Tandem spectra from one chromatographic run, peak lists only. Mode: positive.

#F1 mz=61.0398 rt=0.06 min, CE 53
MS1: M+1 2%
61.0401 100

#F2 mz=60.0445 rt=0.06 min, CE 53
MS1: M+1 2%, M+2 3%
57.6082 1
60.0448 100

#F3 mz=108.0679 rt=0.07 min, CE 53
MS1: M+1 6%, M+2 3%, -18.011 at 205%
56.2859 79
61.7970 87
62.9899 86
63.5402 87
76.9315 84
78.8179 100
81.5584 94
101.3203 97

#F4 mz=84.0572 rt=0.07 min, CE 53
56.0498 100
58.9144 30
79.0038 33

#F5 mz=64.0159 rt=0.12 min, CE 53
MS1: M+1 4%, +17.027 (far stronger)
50.3384 75
64.0183 100

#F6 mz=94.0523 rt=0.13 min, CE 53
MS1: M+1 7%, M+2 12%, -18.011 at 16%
61.1121 100
64.7035 92
65.2268 93
68.7776 93
80.6630 95

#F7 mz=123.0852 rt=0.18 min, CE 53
78.0339 10
80.0497 12
95.0685 20
96.0447 8
96.0751 9
123.0860 100

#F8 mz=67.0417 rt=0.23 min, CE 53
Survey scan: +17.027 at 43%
59.4396 100

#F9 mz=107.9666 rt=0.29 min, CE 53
54.6600 71
58.5511 78
59.8187 78
68.2624 100
91.9519 95

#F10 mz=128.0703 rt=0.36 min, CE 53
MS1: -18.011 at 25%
51.8759 64
55.0547 83
56.3260 79
61.3189 85
63.3256 79
116.8938 100
121.7630 89
128.0711 86

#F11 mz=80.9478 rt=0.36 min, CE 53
53.9980 16
54.0344 100
65.0432 5
69.9685 6

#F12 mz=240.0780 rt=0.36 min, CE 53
89.0390 15
91.9519 7
105.0647 6
116.0624 7
127.0127 100
128.0628 12

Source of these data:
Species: Rattus norvegicus
Mass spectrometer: Thermo Q Exactive Orbitrap
Dose: 15 mg/kg/day
Health: control (group housed)
Material: serum
Treatment: fluoxetine
Time: 3 weeks treatment
Run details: group: Control
Data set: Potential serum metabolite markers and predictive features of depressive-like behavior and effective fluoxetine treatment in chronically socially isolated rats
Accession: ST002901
